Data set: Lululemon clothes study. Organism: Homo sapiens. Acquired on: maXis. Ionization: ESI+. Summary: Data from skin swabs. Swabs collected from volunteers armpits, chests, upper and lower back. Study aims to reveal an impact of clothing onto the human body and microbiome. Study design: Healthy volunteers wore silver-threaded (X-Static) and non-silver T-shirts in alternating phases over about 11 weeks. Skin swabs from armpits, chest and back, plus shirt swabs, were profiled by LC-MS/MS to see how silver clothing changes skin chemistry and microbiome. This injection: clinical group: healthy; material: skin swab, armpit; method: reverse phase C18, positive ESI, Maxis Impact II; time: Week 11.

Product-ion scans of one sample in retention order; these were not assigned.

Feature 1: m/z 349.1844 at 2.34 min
strong (>30%): 349.181
medium (5-30%): 86.098 101.061 106.048 113.064 120.065 125.083 155.040 159.101 169.121 175.088 183.102 185.077 205.101 211.073 212.076 221.097 223.095 233.095 237.079 251.148 257.081 265.110 268.003 270.113 276.113 340.090 347.151

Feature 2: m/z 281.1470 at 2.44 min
strong (>30%): 281.146
medium (5-30%): 97.104 121.036 130.124 134.105 139.051 141.056 153.068 154.075 176.104 180.992 195.083 201.075 202.110 207.107 207.138 209.126 210.069 221.115 223.095 227.970 235.145 239.094 245.122 263.134 266.148 268.163 279.169

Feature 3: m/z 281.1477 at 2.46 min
strong (>30%): 281.149
medium (5-30%): 76.913 99.047 104.058 109.069 112.088 113.103 114.093 120.083 121.083 125.090 127.071 139.047 159.119 183.096 185.079 207.107 217.124 221.113 233.135 254.155 263.052 265.094 265.143 272.065 276.137 279.118 279.171

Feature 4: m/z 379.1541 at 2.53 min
strong (>30%): 97.061 99.049 102.058 121.042 149.074 172.060 173.117 181.051 181.085 201.092 209.115 225.122 232.041 234.117 246.139 249.088 256.188 271.096 298.048 317.158 320.112 341.148 359.170 360.229 361.137 363.193 373.245 376.755

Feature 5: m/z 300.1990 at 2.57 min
strong (>30%): 102.092 123.119 168.142 193.141 202.107 203.073 300.201
medium (5-30%): 85.102 101.067 102.131 124.125 137.059 144.059 145.050 145.069 149.057 160.070 173.096 185.098 202.045 209.121 216.122 217.126 235.088 237.163 239.129 242.138 265.100

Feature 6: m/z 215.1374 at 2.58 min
strong (>30%): 141.058 154.125 172.134 193.042 197.137 199.093
medium (5-30%): 97.990 99.041 110.907 125.094 129.059 137.099 137.122 144.949 151.113 155.110 173.057 173.143 174.064 181.048 187.114 188.115 197.035 198.145

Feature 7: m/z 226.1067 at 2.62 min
strong (>30%): 113.018 149.060 191.143 209.156 226.106
medium (5-30%): 97.055 99.049 113.063 121.049 124.094 127.104 135.075 135.119 140.113 151.093 153.091 159.075 164.116 164.146 180.116 181.123 182.116 187.059 189.127 190.127 207.102 209.111 210.155

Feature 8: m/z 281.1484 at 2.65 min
strong (>30%): 281.151
medium (5-30%): 86.098 97.106 110.028 116.066 118.072 120.080 121.068 121.159 130.047 132.108 133.064 137.110 139.050 140.054 159.061 199.050 203.074 225.080 229.982 233.165 234.163 249.022 265.019 265.143 265.191 279.130 279.173

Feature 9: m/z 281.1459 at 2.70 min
strong (>30%): 194.083 205.099 263.141 264.143 281.146
medium (5-30%): 99.057 109.027 109.100 121.058 139.052 147.095 154.092 156.078 161.073 196.144 205.120 208.093 211.074 235.145 236.178 237.112 259.061 264.101 265.034 268.166 277.116 279.127 279.162

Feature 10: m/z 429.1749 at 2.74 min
strong (>30%): 233.115 251.129
medium (5-30%): 102.091 110.024 111.086 133.099 134.054 141.091 158.073 162.031 173.095 177.131 181.094 187.114 189.083 219.103 234.123 249.129 252.127 253.129 258.085 269.136 271.080 281.113 394.244 395.165 411.212 426.215

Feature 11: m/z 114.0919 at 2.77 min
strong (>30%): 114.092
medium (5-30%): 96.082

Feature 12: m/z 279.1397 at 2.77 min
strong (>30%): 116.023 123.119 129.088 141.055 147.122 151.110 153.023 153.065 173.090 175.076 186.066 189.134 192.090 199.072 199.094 211.076 211.126 225.090 237.057 249.078 253.098 259.997 261.127 262.102 263.124 267.090 267.742 275.061

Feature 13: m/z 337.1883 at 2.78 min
strong (>30%): 138.131 156.138 337.185
medium (5-30%): 97.026 111.081 138.114 139.049 139.110 145.059 156.170 170.031 178.139 182.115 192.096 193.080 199.120 199.145 202.101 233.076 247.133 259.147 277.153 279.036 295.160 301.129 303.154 307.130 335.189

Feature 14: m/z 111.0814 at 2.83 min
strong (>30%): 111.082
medium (5-30%): 95.049

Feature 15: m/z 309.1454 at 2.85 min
strong (>30%): 307.153 309.143
medium (5-30%): 93.083 97.067 99.079 121.038 127.078 139.066 146.059 150.103 173.154 181.123 182.116 207.141 209.126 213.111 235.057 245.141 247.146 253.061 258.114 268.143 273.113 291.132 293.159 293.181 294.190 307.114

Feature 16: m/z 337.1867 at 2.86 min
strong (>30%): 139.112 169.087 284.095 337.183
medium (5-30%): 105.070 120.063 138.129 139.055 143.073 156.140 162.018 167.107 200.144 203.099 205.139 206.087 224.030 234.136 235.109 257.155 285.096 303.158 306.088 307.135 317.147 319.240 335.179 335.227

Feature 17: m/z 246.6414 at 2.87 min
strong (>30%): 76.039 116.017 144.013 153.128 162.023 162.114 195.129 211.133
medium (5-30%): 84.888 85.031 107.051 121.099 125.029 144.114 152.039 154.126 163.025 164.022 170.085 172.115 189.022 210.123 213.157 228.092 229.103 229.148 230.141 238.125

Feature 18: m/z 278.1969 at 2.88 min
strong (>30%): 125.095 143.109 173.119 182.073 243.159
medium (5-30%): 95.060 112.074 120.080 130.106 134.093 135.056 143.068 144.108 162.018 165.061 169.001 169.056 173.069 174.135 175.125 176.148 181.052 197.152 199.078 219.132 219.173 220.129 261.107

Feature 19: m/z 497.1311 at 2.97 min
strong (>30%): 110.034 181.052 199.062 251.125 267.156 344.106 495.274
medium (5-30%): 86.098 97.030 123.040 161.094 163.079 172.080 182.049 187.113 221.124 252.089 253.138 253.178 267.079 269.139 269.166 281.129 318.144 325.089 343.103 417.112 489.684

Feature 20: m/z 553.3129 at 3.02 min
strong (>30%): 181.049 309.144
medium (5-30%): 111.081 155.069 157.124 165.127 179.107 182.050 186.076 193.071 199.058 207.074 245.074 267.160 272.165 279.098 291.132 292.193 294.130 295.163 296.166 307.145 310.146 311.188 314.178 343.103 399.777 519.177

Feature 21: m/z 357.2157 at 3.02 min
strong (>30%): 99.047 123.118 202.109 216.123 250.156 343.258
medium (5-30%): 99.033 108.971 137.063 143.096 145.052 163.109 176.089 179.072 181.039 188.013 191.150 196.166 215.144 218.189 226.084 258.186 263.160 264.082 319.189 323.117 328.228 347.172

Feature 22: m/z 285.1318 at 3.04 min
strong (>30%): 285.131
medium (5-30%): 86.993 97.088 98.095 102.090 107.085 125.058 125.100 135.079 149.097 151.092 174.084 176.113 183.113 184.074 189.076 191.136 198.086 202.109 209.119 209.188 216.056 224.201 251.131 267.086 267.119 269.139 269.245

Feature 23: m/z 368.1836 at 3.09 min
strong (>30%): 95.052 133.087 135.079 147.114 162.063 183.108 191.142 218.125 236.136 237.144 331.175 349.172 351.080
medium (5-30%): 114.039 133.105 134.109 137.097 163.022 180.103 181.050 182.046 189.099 216.100 233.116 234.123 305.172 315.086 315.369

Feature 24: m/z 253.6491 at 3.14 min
strong (>30%): 76.044 85.029 105.070 116.013 117.064 119.046 139.074 141.127 143.078 144.013 162.025 162.114 167.141 171.040 171.079 186.137 189.124 202.133 209.152 219.086 220.107 225.158 231.056 236.163 237.165 239.089 244.161 245.057

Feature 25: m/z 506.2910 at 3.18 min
strong (>30%): 506.289
medium (5-30%): 85.028 97.031 107.051 131.048 144.104 162.019 163.080 167.144 173.061 177.092 181.058 184.047 199.145 204.105 207.063 209.149 253.095 269.172 276.129 293.146 294.086 297.151 323.090 325.090 409.242 469.276 475.691

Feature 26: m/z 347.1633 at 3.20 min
strong (>30%): 162.008 169.123 179.047 211.100 293.165 332.075
medium (5-30%): 95.087 99.049 109.065 113.060 123.115 125.091 143.087 145.047 151.076 169.097 173.137 178.104 179.019 179.147 181.106 197.110 212.070 233.152 257.163 262.105 275.091 345.254

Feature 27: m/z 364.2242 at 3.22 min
strong (>30%): 123.114 137.063 167.029 173.085 180.103 186.093 205.126 216.124 225.166 230.140 246.158 248.039 248.138 284.184 301.129 324.214 345.110 345.261 364.225
medium (5-30%): 118.066 159.068 183.060 187.143 201.064 257.166 260.052 345.184 362.158

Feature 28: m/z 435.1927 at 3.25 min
strong (>30%): 107.049 139.050 435.190
medium (5-30%): 133.066 140.054 184.075 233.079 370.234 417.157 417.186
weak (<5%): 123.057 143.104 161.101 162.015 180.140 183.138 189.110 211.071 225.079 234.144 235.145 247.099 269.204 285.092 293.178 350.196 403.213 433.236

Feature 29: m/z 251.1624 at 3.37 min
strong (>30%): 251.161
medium (5-30%): 95.086 109.076 113.099 116.021 117.094 122.013 133.101 156.061 162.213 176.024 180.071 189.157 196.136 205.156 217.129 222.087 233.052 235.108 235.142
weak (<5%): 188.880 206.159 233.742 234.145 249.170

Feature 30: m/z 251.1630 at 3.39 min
strong (>30%): 251.161
medium (5-30%): 81.032 100.046 117.073 117.094 137.101 157.098 175.111 181.118 187.133 190.133 192.148 193.121 203.082 205.156 207.141 208.056 208.088 211.129 216.150 217.088 217.124 221.074 233.082 233.112 235.090 235.128 249.141

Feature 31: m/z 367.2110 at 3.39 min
strong (>30%): 367.209
medium (5-30%): 95.049 175.116 184.075 185.084 192.135 195.098 207.094 213.125 234.117 239.181 240.165 251.125 252.128 291.158 293.131 294.165 304.105 307.178 309.167 311.175 315.203 331.155 341.133 349.185 351.226 365.132 365.194

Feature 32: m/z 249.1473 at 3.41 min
strong (>30%): 249.145
medium (5-30%): 126.096 144.102 147.059 162.030 183.004 184.075 189.003 189.129 205.122 215.177 222.123 230.115 231.189 233.155
weak (<5%): 153.092

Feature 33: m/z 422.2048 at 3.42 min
strong (>30%): 184.074 239.139 257.154 422.199
medium (5-30%): 84.044 104.090 104.108 105.072 111.078 128.108 133.036 186.091 198.121 230.132 233.073 234.111 240.142 253.080 254.099 258.152 274.121 275.122 277.127 333.108 349.154 371.205 404.222 420.211

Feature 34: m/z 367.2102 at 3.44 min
strong (>30%): 233.117 251.129 367.209
medium (5-30%): 95.086 104.106 126.096 127.075 130.044 155.112 156.078 157.050 160.094 160.114 167.070 177.029 199.094 223.142 227.150 229.101 232.198 252.124 253.140 291.153 294.134 309.167 349.193 350.252 365.192

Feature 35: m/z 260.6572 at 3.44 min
strong (>30%): 162.021 209.145
medium (5-30%): 76.021 76.043 85.025 116.016 116.051 144.010 144.102 145.009 156.078 161.134 163.019 163.148 181.160 185.135 191.117 193.104 200.146 202.070 210.158 216.133 223.169 225.178 227.101 242.143 249.119 252.144

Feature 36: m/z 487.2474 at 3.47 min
strong (>30%): 270.132 374.137 471.245 485.233 485.311 487.246
medium (5-30%): 86.033 99.045 104.112 111.077 121.995 123.106 127.023 141.017 171.026 173.130 186.060 200.118 205.060 209.131 233.070 244.075 289.152 327.137 337.124 341.052 373.146 472.251

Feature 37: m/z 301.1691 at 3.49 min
strong (>30%): 122.032 151.056 188.092 206.136 227.128 247.132 249.182 251.144 283.152
medium (5-30%): 95.081 105.069 119.072 120.065 121.038 131.011 132.030 135.114 139.079 142.086 171.146 175.142 181.048 181.066 184.077 205.125 219.170 228.977 256.185

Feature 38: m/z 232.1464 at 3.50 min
strong (>30%): 85.025 86.990 105.001 113.069 123.077 124.013 151.111 162.109 232.148
medium (5-30%): 97.104 100.052 104.959 106.997 132.087 144.101 153.090 163.118 169.126 185.048 185.092 197.112 199.094 209.139 213.115 215.080 215.126 216.071 227.126

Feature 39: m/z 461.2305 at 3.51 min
strong (>30%): 144.102 201.056 202.054 239.140 249.144 257.145 283.192 461.227
medium (5-30%): 87.045 128.106 141.086 152.115 153.097 159.041 175.068 195.040 227.139 231.129 237.145 242.146 249.117 261.090 265.102 282.151 289.128 407.209 407.248 451.666

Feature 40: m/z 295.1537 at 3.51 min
strong (>30%): 95.086 114.090 115.102 133.051 133.082 144.099 150.137 161.136 171.078 175.108 183.071 191.108 197.115 200.169 210.077 228.095 239.116 241.168 244.158 245.202 249.210 258.205 259.140 267.022 275.193 276.195 279.201 289.097

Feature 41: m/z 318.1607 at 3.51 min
strong (>30%): 105.071 121.040 130.051 139.049 251.103 282.174 285.176 291.168 309.143
medium (5-30%): 76.043 82.077 91.054 99.045 100.050 107.053 134.104 140.054 151.080 172.107 178.109 184.126 206.095 211.120 226.123 261.122 262.121 271.148 272.760

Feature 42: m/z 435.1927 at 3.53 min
strong (>30%): 435.193
medium (5-30%): 110.074 121.040 123.044 125.127 131.048 133.072 139.035 139.052 161.116 181.048 185.081 190.067 203.127 218.140 235.166 261.017 273.139 284.031 286.146 301.212 308.171 365.154 384.122 385.654 417.179 417.235 418.190

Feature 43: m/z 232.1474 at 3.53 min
strong (>30%): 85.024 96.092 104.998 105.061 109.019 123.077 145.102 147.080 157.017 197.132 212.085 213.159 215.135 225.175
medium (5-30%): 209.852 213.954 215.071

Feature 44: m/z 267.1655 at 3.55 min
strong (>30%): 81.072 83.064 83.085 85.032 85.062 86.034 94.040 97.096 99.079 110.068 113.061 122.026 122.068 129.079 133.106 144.101 154.126 173.083 189.075 198.155 199.101 203.147 204.128 226.070 231.140 253.145 256.140 265.140

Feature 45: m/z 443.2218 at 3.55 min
strong (>30%): 329.117 443.221
medium (5-30%): 102.098 113.061 119.084 130.051 145.066 147.117 161.081 171.117 173.093 179.053 200.078 202.144 223.005 226.108 237.116 243.084 259.111 283.104 288.120 311.150 327.152 330.122 362.201 424.211 425.213 441.245

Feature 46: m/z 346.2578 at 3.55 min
strong (>30%): 95.086 346.258
medium (5-30%): 107.086 114.101 129.097 130.103 137.059 155.090 155.109 162.022 170.129 171.126 173.118 184.083 189.102 195.139 201.123 206.159 214.129 218.114 225.116 230.173 267.163 272.173 309.214 311.187 329.253 332.152

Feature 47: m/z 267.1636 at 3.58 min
strong (>30%): 93.029 105.000 105.068 109.104 133.062 139.148 141.126 145.100 147.081 150.101 162.023 162.029 165.089 165.133 169.110 177.093 178.168 193.080 207.129 213.125 221.077 222.144 248.149 250.181 251.192 260.143 265.089 265.142

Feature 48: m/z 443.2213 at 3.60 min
strong (>30%): 329.118 331.131 443.221
medium (5-30%): 141.037 189.031 202.104 226.089 228.115 233.082 233.151 268.066 270.079 330.120 332.137 356.193 427.224 441.207
weak (<5%): 85.034 99.079 133.098 139.022 143.102 144.078 185.063 235.132 281.072 283.113 314.066

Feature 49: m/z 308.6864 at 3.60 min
strong (>30%): 116.018 162.023 179.048 220.167 307.163 308.688
medium (5-30%): 85.027 99.083 100.086 137.061 144.012 149.095 162.113 163.111 177.032 182.129 185.076 244.163 251.132 257.190 272.199 274.190 281.166 286.207 291.201 292.178 300.180 302.195

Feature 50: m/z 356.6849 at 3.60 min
strong (>30%): 104.107 111.082 128.103 162.024 181.050 184.074 238.130 239.140 356.686
medium (5-30%): 81.074 91.051 109.100 163.077 167.099 169.064 174.061 175.001 183.101 203.099 221.068 229.120 237.153 241.082 244.122 247.150 300.135 323.212 340.151

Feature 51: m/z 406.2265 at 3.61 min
strong (>30%): 99.027 99.083 121.045 129.054 130.072 138.027 145.091 146.054 151.115 167.107 170.062 178.083 204.162 221.138 228.057 251.200 267.199 269.217 281.159 282.132 284.156 306.182 308.693 315.090 322.239 359.149 388.228 391.244
